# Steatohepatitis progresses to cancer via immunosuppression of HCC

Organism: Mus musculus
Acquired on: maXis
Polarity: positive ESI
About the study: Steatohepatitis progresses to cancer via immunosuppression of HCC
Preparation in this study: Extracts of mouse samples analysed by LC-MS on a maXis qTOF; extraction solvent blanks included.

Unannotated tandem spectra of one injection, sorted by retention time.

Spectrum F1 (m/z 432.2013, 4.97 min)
<pre>
pic 120.081 / 1.00
pic 121.084 / 0.15
pic 262.103 / 0.08
pic 271.209 / 0.09
pic 348.194 / 0.10
pic 355.269 / 0.14
pic 358.169 / 0.09
pic 399.682 / 0.31
pic 417.347 / 0.10
pic 432.203 / 0.65
</pre>

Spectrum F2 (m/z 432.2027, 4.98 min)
<pre>
pic 120.081 / 1.00
pic 121.086 / 0.18
pic 159.117 / 0.21
pic 335.156 / 0.11
pic 399.326 / 0.23
pic 399.682 / 0.18
pic 413.311 / 0.23
pic 414.311 / 0.16
pic 417.331 / 0.13
pic 432.201 / 0.61
</pre>

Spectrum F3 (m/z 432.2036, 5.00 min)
<pre>
pic 120.081 / 0.71
pic 145.105 / 0.22
pic 199.149 / 0.21
pic 227.183 / 0.22
pic 395.295 / 0.25
pic 399.326 / 0.50
pic 413.307 / 1.00
pic 417.337 / 0.54
pic 430.215 / 0.24
pic 432.206 / 0.55
</pre>

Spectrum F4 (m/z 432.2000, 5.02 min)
<pre>
pic 120.082 / 0.55
pic 121.086 / 0.18
pic 241.209 / 0.17
pic 335.672 / 0.21
pic 381.320 / 0.17
pic 399.329 / 0.74
pic 399.691 / 0.33
pic 413.308 / 1.00
pic 414.299 / 0.18
pic 417.337 / 0.33
</pre>

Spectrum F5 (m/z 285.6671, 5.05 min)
<pre>
pic 206.116 / 0.32
pic 215.121 / 0.27
pic 224.128 / 0.78
pic 233.133 / 0.69
pic 242.140 / 0.63
pic 251.144 / 0.79
pic 254.148 / 0.21
pic 260.147 / 1.00
pic 272.159 / 0.94
pic 283.164 / 0.21
</pre>

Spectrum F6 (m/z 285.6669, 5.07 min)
<pre>
pic 206.116 / 0.25
pic 224.129 / 1.00
pic 233.132 / 0.50
pic 242.138 / 0.32
pic 251.143 / 0.36
pic 260.148 / 0.70
pic 263.156 / 0.16
pic 272.156 / 0.53
pic 274.156 / 0.16
pic 283.164 / 0.18
</pre>

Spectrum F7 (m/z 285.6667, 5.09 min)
<pre>
pic 206.118 / 0.20
pic 215.120 / 0.38
pic 224.126 / 1.00
pic 233.132 / 0.33
pic 242.141 / 0.50
pic 251.143 / 0.52
pic 260.150 / 0.53
pic 263.156 / 0.19
pic 272.159 / 0.59
pic 274.163 / 0.22
</pre>

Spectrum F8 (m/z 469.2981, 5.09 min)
<pre>
pic 355.265 / 0.58
pic 410.262 / 0.87
pic 410.759 / 0.52
pic 419.264 / 0.50
pic 429.237 / 0.37
pic 431.280 / 0.54
pic 446.284 / 0.51
pic 447.244 / 1.00
pic 457.792 / 0.55
pic 465.252 / 0.57
</pre>

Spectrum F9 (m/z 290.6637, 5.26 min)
<pre>
pic 149.016 / 0.27
pic 193.126 / 0.15
pic 221.182 / 0.17
pic 252.136 / 0.16
pic 260.146 / 0.14
pic 261.147 / 0.62
pic 278.151 / 0.18
pic 279.157 / 1.00
pic 280.160 / 0.15
pic 282.140 / 0.18
</pre>

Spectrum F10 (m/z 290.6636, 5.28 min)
<pre>
pic 81.070 / 0.10
pic 132.109 / 0.08
pic 167.025 / 0.08
pic 222.035 / 0.09
pic 261.136 / 0.19
pic 266.134 / 0.09
pic 270.152 / 0.21
pic 273.181 / 0.10
pic 279.156 / 1.00
pic 280.164 / 0.14
</pre>

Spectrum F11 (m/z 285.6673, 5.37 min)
<pre>
pic 191.104 / 0.39
pic 199.099 / 0.26
pic 214.116 / 0.27
pic 223.110 / 0.23
pic 224.128 / 0.83
pic 233.131 / 0.48
pic 251.140 / 0.32
pic 263.147 / 0.35
pic 272.157 / 1.00
pic 274.155 / 0.38
</pre>

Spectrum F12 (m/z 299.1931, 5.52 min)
<pre>
pic 109.101 / 0.07
pic 147.072 / 0.10
pic 156.077 / 0.13
pic 192.063 / 0.06
pic 194.100 / 0.05
pic 270.147 / 0.08
pic 277.139 / 0.09
pic 278.161 / 0.10
pic 289.153 / 0.07
pic 299.192 / 1.00
</pre>
